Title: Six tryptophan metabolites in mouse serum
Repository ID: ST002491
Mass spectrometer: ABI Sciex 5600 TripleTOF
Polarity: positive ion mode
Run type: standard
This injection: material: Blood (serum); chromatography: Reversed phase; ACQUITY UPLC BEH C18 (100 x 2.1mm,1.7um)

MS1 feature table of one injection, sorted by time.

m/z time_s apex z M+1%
253.1056 684 1.7e2 - -
367.2630 684 1.6e2 - -
181.0837 684 1.6e2 - -
387.2337 684 1.5e2 - -
401.2147 684 1.4e2 - -
119.0860 684 1.3e2 - -
275.1240 684 1.2e2 - -
273.1696 684 1.2e2 - -
135.9251 684 1.2e2 - -
137.9639 684 1.1e2 - -
108.9614 684 1.1e2 - -
134.0809 684 1.1e2 - -
177.0541 684 9.7e1 - -
215.0886 684 7.7e1 - -
219.1725 684 7.0e1 - -
139.1115 684 6.8e1 - -
129.0517 684 6.1e1 - -
56.0492 684 4.7e1 - -
329.1576 686 4.1e2 - -
341.0934 686 3.1e2 - -
303.8856 686 1.8e2 - -
351.2149 686 1.6e2 - -
393.2070 686 1.3e2 - -
141.0683 686 7.5e1 - -
237.1663 686 6.4e1 - -
178.1235 686 5.8e1 - -
226.9124 686 4.8e1 - -
341.1563 689 2.1e2 - -
293.1367 689 1.1e2 - -
128.9507 692 2.8e2 - -
311.1408 694 8.6e1 - -
439.2575 694 6.1e1 - -
199.0933 694 4.9e1 - -
383.1825 697 4.9e2 - -
138.9792 697 8.2e1 - -
289.1399 697 5.9e1 - -
87.9238 697 4.1e1 - -
211.1689 699 2.4e2 1 20
268.1874 699 2.2e2 - -
273.2537 699 1.7e2 - -
221.1526 699 1.1e2 - -
266.1526 699 1.1e2 - -
477.3656 699 5.4e1 - -
158.1534 702 6.8e2 - -
163.0759 702 1.6e2 - -
193.1221 702 1.0e2 - -
311.1816 702 8.4e1 - -
113.9437 702 6.5e1 - -
67.0222 702 6.5e1 - -
249.1107 702 5.8e1 - -
209.9425 702 4.8e1 - -
307.8603 702 3.9e1 - -
413.2686 705 5.2e2 - -
481.2650 705 2.7e2 - -
566.3219 705 2.6e2 - -
71.9286 705 2.5e2 - -
425.2796 705 2.5e2 - -
315.1779 705 1.9e2 - -
62.8649 705 1.8e2 - -
349.1946 705 1.4e2 - -
81.9369 705 1.3e2 - -
384.1863 705 1.3e2 - -
234.0968 705 1.2e2 - -
213.1481 705 1.1e2 - -
77.3428 705 1.0e2 - -
309.1652 705 1.0e2 - -
131.9667 705 1.0e2 - -
307.1508 705 9.5e1 - -
199.0954 705 7.7e1 - -
274.0946 705 7.2e1 - -
79.9965 705 6.8e1 - -
367.1454 705 6.2e1 - -
157.0831 705 5.4e1 - -
546.3510 707 1.0e2 - -
171.9929 707 8.0e1 - -
301.0748 707 6.2e1 - -
857.5734 707 5.8e1 - -
427.2088 712 2.9e2 - -
225.1487 712 1.4e2 - -
253.1792 712 8.7e1 - -
84.4965 715 4.4e1 - -
277.1416 718 1.4e2 - -
525.2810 720 2.2e2 - -
227.1642 720 2.2e2 - -
331.2112 720 1.6e2 - -
333.2036 720 9.0e1 - -
355.1131 720 8.3e1 - -
471.2387 723 2.3e2 - -
657.2346 725 1.6e2 - -
437.2366 725 1.6e2 - -
275.1625 725 1.4e2 - -
140.9949 725 9.9e1 - -
833.6503 725 9.9e1 - -
293.2089 725 9.1e1 - -
307.1883 725 6.9e1 - -
253.1067 728 3.3e2 - -
193.1577 728 2.9e2 - -
373.2253 728 2.7e2 - -
281.1715 728 2.2e2 - -
313.1434 728 2.2e2 - -
116.0703 728 2.0e2 - -
161.0955 728 1.5e2 - -
204.0969 728 1.4e2 - -
504.2983 728 1.4e2 - -
53.8442 728 1.3e2 - -
117.9587 728 1.3e2 - -
246.2423 728 1.3e2 - -
171.0997 728 1.2e2 - -
333.1381 728 1.1e2 - -
469.1985 728 7.2e1 - -
259.1179 730 5.3e1 - -
332.2080 733 9.3e2 1 30
304.1752 733 2.9e2 - -
441.2655 733 1.2e2 - -
348.2012 736 6.1e2 - -
149.0229 736 5.4e2 - -
376.2332 736 5.0e2 - -
339.1778 736 2.2e2 - -
113.0593 736 1.9e2 - -
70.9908 736 1.4e2 - -
349.1992 736 1.2e2 - -
237.1091 736 1.2e2 - -
223.1321 736 1.0e2 - -
139.9875 736 7.0e1 - -
279.1575 738 1.4e2 - -
464.2847 741 2.8e2 - -
432.2629 741 2.7e2 - -
55.0079 741 2.2e2 - -
903.5232 741 1.7e2 - -
327.2137 741 1.3e2 - -
223.0631 743 6.6e2 - -
480.2782 743 5.9e2 - -
309.2033 743 2.4e2 - -
358.1983 743 9.9e1 - -
489.2294 743 8.3e1 - -
84.4970 743 8.2e1 - -
500.2776 749 7.7e2 1 28
289.1389 749 1.8e2 - -
429.2652 751 3.0e2 - -
481.2699 751 2.2e2 - -
933.5117 751 1.9e2 - -
805.5797 751 1.4e2 - -
826.5570 754 6.2e2 - -
385.1716 754 1.8e2 - -
392.2265 756 4.9e2 - -
850.5583 756 4.7e2 - -
479.2925 756 4.3e2 - -
809.6496 756 3.0e2 - -
895.5432 756 2.5e2 - -
325.1979 756 2.1e2 - -
811.6661 759 8.7e2 - -
784.0994 759 5.7e2 - -
874.5627 759 5.5e2 - -
808.0669 759 3.5e2 - -
335.2207 759 2.4e2 - -
244.1904 759 2.3e2 - -
78.9985 759 2.2e2 - -
182.9614 759 2.0e2 - -
97.9994 759 1.9e2 - -
128.9584 759 1.7e2 - -
866.5409 762 6.8e2 - -
392.2884 762 4.5e2 - -
820.6214 762 4.3e2 - -
869.5356 762 4.0e2 - -
413.7806 762 3.2e2 - -
279.0930 762 2.0e2 - -
932.5181 764 3.8e2 - -
800.5562 764 2.8e2 - -
742.5359 764 2.6e2 - -
293.1732 764 2.4e2 - -
865.5218 767 5.4e2 - -
888.5281 767 4.7e2 - -
775.6003 767 4.0e2 - -
405.2948 767 3.4e2 - -
820.0776 767 3.4e2 - -
505.3486 767 3.3e2 - -
417.2886 767 3.2e2 - -
916.5364 767 2.8e2 - -
389.2494 767 2.2e2 - -
860.5480 769 4.4e2 - -
351.2153 769 3.6e2 - -
350.2552 772 6.3e2 - -
844.5831 772 6.0e2 - -
525.2823 772 5.3e2 - -
748.5812 772 4.7e2 - -
441.2631 772 3.8e2 - -
518.3212 772 3.7e2 - -
848.0585 772 3.7e2 - -
770.5563 772 3.2e2 - -
774.5394 772 2.9e2 - -
406.3390 772 2.5e2 - -
928.5284 774 7.2e2 - -
868.5443 774 7.1e2 - -
363.1632 774 6.8e2 - -
894.5414 774 6.5e2 - -
416.7905 774 6.1e2 - -
934.5063 774 5.6e2 - -
864.5161 774 5.0e2 - -
497.3463 774 4.6e2 - -
547.3568 774 4.6e2 - -
891.5406 774 4.5e2 - -
846.5562 774 4.5e2 - -
351.2561 774 2.8e2 - -
834.0709 777 9.7e2 - -
423.2647 777 8.9e2 - -
903.5251 777 7.8e2 - -
830.5667 777 7.1e2 - -
893.5484 777 6.4e2 - -
872.5543 777 5.9e2 - -
566.3224 777 5.2e2 - -
530.3260 777 4.7e2 - -
781.5546 777 3.9e2 - -
425.7804 777 3.3e2 - -
542.3216 780 7.2e2 - -
927.5379 780 6.6e2 - -
841.5736 780 6.2e2 - -
412.2745 780 5.7e2 - -
800.5913 780 5.5e2 - -
802.0510 780 4.7e2 - -
742.5441 782 9.3e2 - -
523.3581 782 8.6e2 - -
420.2630 782 7.1e2 - -
433.2566 782 5.1e2 - -
221.1530 782 2.4e2 - -
842.5997 785 8.0e2 - -
901.5695 785 7.3e2 - -
419.2563 785 6.9e2 - -
400.2702 785 5.8e2 - -
429.2709 785 4.7e2 - -
821.6272 785 4.3e2 - -
99.9680 785 2.3e2 - -
877.5725 787 1.2e3 - -
797.0907 787 9.3e2 2 116
126.9612 787 8.8e2 - -
845.5826 787 7.9e2 - -
251.1630 787 7.7e2 - -
794.6057 787 6.6e2 - -
815.6121 787 6.1e2 - -
399.7712 787 5.1e2 - -
910.5159 787 5.0e2 - -
446.2659 790 9.7e2 - -
830.0766 790 9.6e2 - -
397.8362 790 5.7e2 - -
842.5675 790 5.1e2 - -
751.5404 793 1.2e3 - -
545.3426 793 1.1e3 - -
778.5686 793 1.1e3 - -
748.5776 793 1.0e3 - -
851.0646 793 9.5e2 - -
833.6453 793 9.1e2 - -
412.2697 793 6.7e2 - -
868.7031 793 6.4e2 - -
742.5332 795 1.2e3 - -
900.5728 795 1.1e3 - -
820.8759 795 1.1e3 - -
497.3439 795 1.0e3 - -
908.5047 795 9.1e2 - -
757.5551 795 5.7e2 - -
447.2621 795 4.1e2 - -
927.5252 798 1.1e3 - -
826.0623 798 1.1e3 - -
397.3343 798 7.8e2 - -
775.5902 798 7.7e2 - -
782.0755 798 6.3e2 - -
866.5539 800 6.9e2 - -
818.0816 803 1.1e3 - -
443.3374 803 1.0e3 - -
718.5667 803 1.0e3 - -
446.7635 803 8.1e2 - -
69.9932 803 6.7e2 - -
108.0800 803 5.2e2 - -
115.9635 803 4.1e2 - -
436.2558 806 1.0e3 - -
423.7636 806 9.5e2 - -
391.2889 806 8.4e2 - -
508.3631 806 8.4e2 - -
393.3306 806 6.3e2 - -
844.9885 808 1.0e3 - -
748.5232 808 9.5e2 - -
435.7610 808 8.0e2 - -
479.3329 808 7.7e2 - -
384.3253 811 1.1e3 - -
791.6232 811 1.0e3 - -
725.5320 811 1.0e3 - -
406.3364 811 9.4e2 - -
404.7898 811 7.9e2 - -
747.6069 813 1.1e3 - -
764.5976 816 1.0e3 - -
678.4255 816 9.0e2 - -
902.5052 816 6.2e2 - -
852.6102 821 1.2e3 - -
746.4681 821 1.1e3 - -
433.2589 821 1.1e3 - -
913.5214 821 8.3e2 - -
143.9586 821 6.9e2 - -
719.5719 821 6.2e2 - -
413.7798 824 8.9e2 - -
150.1291 824 5.1e2 - -
820.0549 826 9.4e2 - -
784.1393 826 8.6e2 - -
84.9946 826 7.8e2 - -
335.1276 826 5.0e2 - -
184.9858 826 3.7e2 - -
622.4028 829 1.2e3 - -
309.1347 829 9.8e2 - -
820.0726 829 9.0e2 - -
847.5365 829 7.4e2 - -
383.9768 829 4.6e2 - -
70.9910 829 2.7e2 - -
805.0711 831 1.1e3 - -
182.9620 831 1.1e3 - -
432.7571 831 7.8e2 - -
60.0440 831 6.6e2 - -
100.9557 831 4.8e2 - -
797.6508 834 9.1e2 - -
78.9982 834 6.3e2 - -
338.1718 837 9.8e2 - -
792.5569 837 4.5e2 - -
87.9367 844 1.9e2 - -
826.5826 847 1.1e3 - -
388.9448 847 3.2e2 - -
436.2622 850 7.5e2 - -
390.0109 850 2.0e2 - -
861.6096 852 8.8e2 - -
371.3185 852 5.7e2 - -
213.1096 852 5.1e2 - -
85.9410 855 8.2e2 - -
162.0743 855 2.7e2 - -
385.1742 857 9.6e2 - -
98.9608 857 7.7e2 - -
145.9548 857 6.2e2 - -
149.0240 860 4.1e2 - -
313.2357 863 1.2e3 - -
838.0633 863 1.1e3 - -
797.6415 863 1.1e3 - -
508.3634 863 7.5e2 - -
779.5791 865 1.2e3 - -
423.7693 865 8.1e2 - -
397.3305 865 7.8e2 - -
804.5713 868 9.9e2 - -
840.5503 868 9.4e2 - -
363.1637 868 9.2e2 - -
743.5765 868 8.8e2 - -
340.1627 868 6.9e2 - -
441.2121 868 6.8e2 - -
128.9625 868 4.3e2 - -
99.9681 868 3.8e2 - -
136.1124 868 3.1e2 - -
413.7793 870 1.1e3 - -
407.7541 870 3.6e2 - -
62.8660 870 1.9e2 - -
843.4669 873 1.1e3 - -
385.3378 873 9.8e2 - -
267.1730 873 5.8e2 - -
388.6683 873 4.4e2 - -
383.9763 873 4.3e2 - -
852.0585 875 1.1e3 - -
97.9994 875 6.5e2 - -
385.1880 875 5.4e2 - -
798.6208 878 5.0e2 - -
412.2704 881 1.1e3 - -
875.5870 881 1.0e3 - -
443.3336 881 9.9e2 - -
115.9631 881 3.6e2 - -
725.5317 883 1.0e3 - -
195.1006 883 3.9e2 - -
830.0621 886 9.2e2 - -
837.5713 886 7.7e2 - -
805.5816 888 1.2e3 - -
840.0687 888 8.9e2 - -
184.9906 888 5.2e2 - -
108.0796 891 6.4e2 - -
505.3486 891 5.8e2 - -
122.0959 894 1.2e3 - -
309.1330 894 1.1e3 - -
162.0778 894 1.0e3 - -
406.3469 894 6.5e2 - -
70.9910 894 3.9e2 - -
388.9415 896 3.2e2 - -
830.0758 899 1.1e3 - -
837.5509 899 1.0e3 - -
384.2510 899 6.2e2 - -
408.7538 901 8.7e2 - -
143.9573 901 7.9e2 - -
61.0387 901 1.3e2 - -
136.1105 904 5.0e2 - -
922.3181 907 1.2e3 - -
768.6081 907 9.1e2 - -
100.9559 907 6.9e2 - -
213.1096 907 6.8e2 - -
184.9837 907 3.0e2 - -
813.5382 909 1.2e3 - -
250.1741 909 4.9e2 - -
108.0798 909 4.6e2 - -
97.9995 909 4.6e2 - -
150.1268 909 3.2e2 - -
387.5691 912 5.0e2 - -
128.9578 912 4.4e2 - -
829.5729 914 8.0e2 - -
389.7331 914 4.4e2 - -
